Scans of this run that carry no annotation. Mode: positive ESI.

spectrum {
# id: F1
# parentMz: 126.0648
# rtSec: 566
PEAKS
83.0610	23
84.0443	49
84.0651	45
108.0647	64
109.1140	47
126.0662	999
}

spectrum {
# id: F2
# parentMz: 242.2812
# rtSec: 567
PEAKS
85.1014	123
112.0493	26
135.1148	28
175.1274	47
179.0435	26
182.8915	33
183.9801	28
201.0731	28
224.1627	23
226.1091	29
242.2840	999
}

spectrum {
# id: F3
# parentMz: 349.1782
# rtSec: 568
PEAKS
92.0583	72
133.0871	47
239.1232	67
347.1897	45
349.1821	999
}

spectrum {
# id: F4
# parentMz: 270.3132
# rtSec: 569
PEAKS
85.1001	49
190.0976	23
211.0486	38
227.2683	23
229.1205	27
230.1457	31
230.2495	37
270.3160	999
}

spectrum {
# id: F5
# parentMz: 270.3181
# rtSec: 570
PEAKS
99.1163	30
123.0765	21
133.9807	23
148.0855	43
166.0830	24
211.0394	21
213.0755	23
227.0800	21
228.0868	25
230.1368	21
233.2337	19
253.1123	25
270.3151	999
}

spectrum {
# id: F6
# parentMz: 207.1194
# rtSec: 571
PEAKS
84.0655	186
124.0874	181
125.0924	145
148.0700	119
148.0931	321
149.0828	285
150.0663	704
165.1145	999
166.1015	212
167.0956	124
173.0805	135
187.0352	135
189.1052	119
190.1064	150
}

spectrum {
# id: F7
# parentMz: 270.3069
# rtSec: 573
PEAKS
85.1016	436
101.0674	363
125.0705	545
145.0712	381
149.0662	418
152.0050	454
155.1797	545
211.0437	327
213.1028	327
224.9766	400
230.1495	999
231.1233	636
}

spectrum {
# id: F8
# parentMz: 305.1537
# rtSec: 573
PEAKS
91.0528	125
148.0194	108
149.0720	68
176.0425	85
190.0162	77
212.2358	170
213.2377	216
220.0932	91
243.0827	102
257.0546	65
264.2685	65
303.1328	60
305.1556	999
}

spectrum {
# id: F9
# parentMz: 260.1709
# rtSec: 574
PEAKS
90.9771	634
122.0374	120
147.0645	377
175.0630	999
176.0625	257
177.0801	149
187.1526	120
188.0742	257
199.0947	155
202.0955	138
217.1570	132
230.8947	203
256.8687	185
258.2345	114
}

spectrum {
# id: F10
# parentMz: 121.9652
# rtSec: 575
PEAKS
79.0537	224
82.0635	215
121.9625	999
}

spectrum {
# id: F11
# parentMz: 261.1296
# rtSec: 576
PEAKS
90.9776	73
131.9113	89
146.0592	59
147.0646	96
174.0995	49
175.0637	326
176.0710	152
177.0652	56
188.0708	134
201.0746	38
202.0858	56
220.0932	80
245.1005	66
261.1322	999
}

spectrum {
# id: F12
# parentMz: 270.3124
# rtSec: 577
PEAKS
82.9357	32
85.1014	117
87.9758	34
110.0673	32
147.8082	45
207.9434	22
211.0427	31
223.0919	35
224.0514	34
227.1237	38
230.1391	156
270.3160	999
}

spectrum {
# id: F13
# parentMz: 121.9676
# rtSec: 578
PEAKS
83.0610	479
95.0568	301
96.0625	246
121.9646	999
}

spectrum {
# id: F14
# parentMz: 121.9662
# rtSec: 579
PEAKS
121.0740	505
121.9670	999
122.0556	252
122.0747	179
122.0978	662
}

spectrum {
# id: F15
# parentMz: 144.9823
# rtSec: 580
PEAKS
85.0403	79
104.0479	174
121.9659	999
131.9626	156
144.9813	557
}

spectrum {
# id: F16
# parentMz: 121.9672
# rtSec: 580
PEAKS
80.0487	230
95.0595	594
106.0672	419
121.9655	999
}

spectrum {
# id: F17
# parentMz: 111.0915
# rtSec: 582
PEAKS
94.0662	54
109.0418	67
111.0921	999
}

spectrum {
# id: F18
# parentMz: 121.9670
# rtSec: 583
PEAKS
120.0532	310
121.9659	999
}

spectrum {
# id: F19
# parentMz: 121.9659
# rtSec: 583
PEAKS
83.0652	327
93.0696	396
95.0612	517
121.9627	999
}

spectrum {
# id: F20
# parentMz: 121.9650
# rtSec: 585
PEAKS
107.0760	999
}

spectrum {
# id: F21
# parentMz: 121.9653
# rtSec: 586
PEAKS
79.0600	494
95.0594	241
121.9653	999
}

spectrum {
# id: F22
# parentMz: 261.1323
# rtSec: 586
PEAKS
87.9752	61
90.9776	100
91.9820	82
117.0592	72
133.0555	69
147.0635	82
175.0638	405
176.0680	200
184.9712	77
192.0276	100
202.1585	77
217.1053	79
259.1538	92
261.1298	999
}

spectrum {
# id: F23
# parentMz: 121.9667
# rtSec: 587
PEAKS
121.0610	344
121.9661	999
122.0940	804
}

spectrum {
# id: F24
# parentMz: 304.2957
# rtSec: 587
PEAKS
91.0540	155
104.0091	76
132.9867	42
147.0164	49
161.1342	79
168.0415	175
170.0236	42
190.0256	42
196.0730	54
265.1135	52
302.2938	54
304.3000	999
}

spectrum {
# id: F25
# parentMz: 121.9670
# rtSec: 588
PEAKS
82.0677	274
83.0612	410
95.0585	246
121.9675	999
}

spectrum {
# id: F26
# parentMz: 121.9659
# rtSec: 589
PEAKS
107.0634	85
121.9668	999
}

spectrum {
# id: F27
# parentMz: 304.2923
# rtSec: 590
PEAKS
80.9505	393
87.9771	540
91.0540	999
125.0341	540
151.8061	475
168.0407	573
169.0348	459
190.0216	802
212.2429	540
234.9748	475
258.0066	360
285.1872	475
286.1035	377
302.2976	328
}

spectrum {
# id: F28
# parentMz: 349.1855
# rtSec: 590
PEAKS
85.0422	49
102.0515	43
140.1441	43
176.1437	53
181.9490	45
184.0098	32
191.9028	47
216.0271	41
226.1387	34
269.0438	45
276.1576	40
347.1710	66
347.2608	36
349.1828	999
}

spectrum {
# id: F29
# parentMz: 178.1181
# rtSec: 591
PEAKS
91.0564	219
95.0584	59
119.0483	172
139.0838	54
178.1212	999
}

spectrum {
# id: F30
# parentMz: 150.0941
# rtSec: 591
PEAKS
91.0498	482
108.0556	696
108.0824	285
109.0733	410
110.0906	999
133.0406	392
}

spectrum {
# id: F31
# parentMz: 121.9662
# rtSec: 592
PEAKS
94.0680	81
95.0631	84
98.9499	57
103.9305	66
121.9670	999
}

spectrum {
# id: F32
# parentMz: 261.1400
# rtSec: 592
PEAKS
90.9780	651
109.8967	348
125.0342	424
138.1017	409
149.0715	378
164.1101	272
175.0640	651
190.0941	484
198.9956	999
219.9902	242
259.1158	257
}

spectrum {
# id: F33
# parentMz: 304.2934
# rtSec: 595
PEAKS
91.0540	585
104.0119	913
123.0521	517
129.1435	362
151.0103	999
152.9681	585
168.0360	964
170.0271	896
189.9977	379
190.0219	844
191.0178	964
194.1700	672
273.1052	620
287.2831	362
}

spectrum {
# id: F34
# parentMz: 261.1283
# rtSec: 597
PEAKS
90.9740	333
123.9401	130
146.0619	130
147.0671	138
149.0572	232
161.1146	224
175.0669	999
176.0649	181
188.0698	181
220.1003	181
}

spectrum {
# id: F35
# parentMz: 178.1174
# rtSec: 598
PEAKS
119.0476	999
137.0925	346
138.0526	218
149.1037	282
160.0464	218
162.0859	384
}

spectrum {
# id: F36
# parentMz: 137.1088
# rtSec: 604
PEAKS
97.0781	69
109.0760	77
121.0868	72
125.0710	80
137.1069	999
}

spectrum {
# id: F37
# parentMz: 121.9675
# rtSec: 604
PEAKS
82.0647	89
83.0643	140
90.0568	66
103.9588	69
121.9654	999
}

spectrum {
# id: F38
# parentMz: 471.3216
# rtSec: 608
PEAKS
87.9791	999
104.0061	362
132.9851	689
147.1173	689
176.0366	344
184.8854	396
190.0188	379
298.1757	465
300.9490	448
343.0251	413
399.2855	396
404.9155	327
448.9986	534
468.3352	431
}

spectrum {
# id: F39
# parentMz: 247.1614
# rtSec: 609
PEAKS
107.0550	69
124.0878	999
125.0917	125
165.1073	51
188.0912	44
189.1151	105
205.1080	42
206.1449	44
230.1394	47
}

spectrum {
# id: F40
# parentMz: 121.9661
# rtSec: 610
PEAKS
106.0653	55
121.9671	999
}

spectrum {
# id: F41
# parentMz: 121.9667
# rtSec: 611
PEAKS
111.2037	42
121.9668	999
}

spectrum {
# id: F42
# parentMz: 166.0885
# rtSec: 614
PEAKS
83.0604	48
84.0465	94
123.0757	41
123.0928	109
124.0880	999
125.0131	46
125.0706	146
125.1129	87
149.0853	87
150.0662	91
}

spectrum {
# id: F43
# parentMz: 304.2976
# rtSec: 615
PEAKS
91.0540	223
92.0611	132
104.0096	118
151.0071	64
168.0347	81
169.0393	76
170.0268	115
190.0223	95
207.1029	78
212.2447	103
258.0103	71
270.0747	71
302.3147	113
304.2992	999
}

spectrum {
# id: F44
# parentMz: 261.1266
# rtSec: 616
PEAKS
90.9767	450
126.0281	524
146.0637	599
146.0986	599
148.0334	475
175.0631	999
194.0046	475
201.1102	450
201.7851	899
221.1534	799
231.1532	849
242.1071	724
259.1939	475
}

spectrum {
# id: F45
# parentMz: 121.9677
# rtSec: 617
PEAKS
99.9577	71
103.9550	80
121.9654	999
}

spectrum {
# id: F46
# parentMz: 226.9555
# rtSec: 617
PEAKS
83.0895	87
90.9773	999
158.9647	334
159.9703	103
184.2024	62
201.1226	51
}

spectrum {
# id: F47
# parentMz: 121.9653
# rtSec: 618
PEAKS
81.0465	30
103.9567	27
121.9668	999
}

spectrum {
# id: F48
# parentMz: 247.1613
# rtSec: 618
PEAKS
80.9499	52
107.0634	68
124.0872	999
125.0854	48
147.0193	44
149.0793	54
162.9972	46
165.1144	197
189.1128	56
206.0354	42
206.1395	48
232.1455	62
}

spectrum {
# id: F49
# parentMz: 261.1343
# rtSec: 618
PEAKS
90.9777	28
125.0294	33
132.9816	33
136.0515	30
147.0670	33
161.0992	40
175.0642	101
192.0347	23
202.0812	29
219.0114	30
238.0862	25
261.1304	999
}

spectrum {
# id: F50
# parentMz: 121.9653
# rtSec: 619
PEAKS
121.9671	999
122.0692	203
122.0966	390
}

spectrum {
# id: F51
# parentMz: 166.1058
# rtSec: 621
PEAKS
84.0452	49
85.0450	48
123.0898	66
124.0875	999
125.0883	81
148.0851	103
}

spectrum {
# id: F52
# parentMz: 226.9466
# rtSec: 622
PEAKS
90.9766	999
158.9628	671
159.9678	45
161.0165	43
}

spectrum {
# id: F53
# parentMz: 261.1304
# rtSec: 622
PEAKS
125.0937	49
132.0814	45
140.0826	50
148.0650	54
149.0582	71
164.1053	65
174.0562	49
175.0618	162
176.0742	75
207.1411	62
219.1216	50
220.1173	63
259.1209	49
261.1317	999
}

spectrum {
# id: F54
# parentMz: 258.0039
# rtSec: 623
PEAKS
90.9548	93
90.9772	999
104.0062	187
126.0230	71
130.1276	71
148.0115	64
155.9994	77
175.0690	68
187.1230	68
189.0731	61
190.0200	187
191.0175	139
213.0112	90
256.2688	68
}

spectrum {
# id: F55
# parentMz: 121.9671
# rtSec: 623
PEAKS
121.0734	102
121.9645	999
122.0695	54
122.0962	166
}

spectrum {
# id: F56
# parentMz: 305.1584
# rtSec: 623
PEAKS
91.0575	98
92.0567	52
104.0093	293
156.1744	52
158.9648	66
168.0352	146
170.0319	105
190.0219	129
190.8381	79
200.1084	114
212.2385	300
302.9835	57
303.1426	77
305.1566	999
}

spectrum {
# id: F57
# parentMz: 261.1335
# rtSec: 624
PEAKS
90.9757	28
126.0285	36
132.9853	46
147.0764	37
175.0641	34
188.0739	39
189.0957	30
191.8920	34
193.1269	44
245.0961	37
261.1331	999
}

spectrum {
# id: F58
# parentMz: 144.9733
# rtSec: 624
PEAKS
121.9662	999
123.9650	52
131.9617	233
}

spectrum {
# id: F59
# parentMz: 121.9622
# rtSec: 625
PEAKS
95.0585	95
121.9656	999
}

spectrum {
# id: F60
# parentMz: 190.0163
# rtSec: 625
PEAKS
87.9526	75
87.9770	396
104.0088	999
105.0040	88
107.0630	88
122.0108	68
130.0234	182
146.9925	68
147.0499	84
148.0917	182
149.9339	78
165.9860	62
190.0180	62
}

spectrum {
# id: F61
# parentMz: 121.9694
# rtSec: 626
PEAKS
121.0751	67
121.9660	999
122.0947	114
}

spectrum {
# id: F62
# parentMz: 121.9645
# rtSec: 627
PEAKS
95.0646	40
121.9662	999
}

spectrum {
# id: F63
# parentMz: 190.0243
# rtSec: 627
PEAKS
87.9753	290
104.0092	999
105.0008	87
107.0555	66
122.0130	87
124.0730	75
130.0257	159
145.0599	112
147.0145	253
165.9873	62
}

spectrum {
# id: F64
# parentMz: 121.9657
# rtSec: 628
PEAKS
79.0537	67
107.0734	85
121.9661	999
}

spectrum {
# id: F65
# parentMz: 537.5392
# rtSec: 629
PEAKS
156.9858	94
163.0006	129
193.1271	97
233.0230	117
254.0495	85
281.2935	229
282.2833	999
283.2843	440
284.2902	88
299.3036	158
368.9973	82
489.7957	94
519.3329	97
537.5365	788
}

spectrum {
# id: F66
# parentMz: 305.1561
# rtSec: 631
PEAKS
82.0269	47
91.0546	132
155.9603	85
168.0387	170
169.0286	93
170.0291	117
190.0200	225
191.0017	79
191.0972	49
212.2419	223
213.2386	45
214.2403	49
258.0112	43
305.1581	999
}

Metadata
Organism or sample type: Homo sapiens
Acquired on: maXis impact HD
Sample: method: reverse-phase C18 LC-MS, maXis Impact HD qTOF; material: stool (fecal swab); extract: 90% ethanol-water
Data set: American Gut Phase 1 - Metabolomics
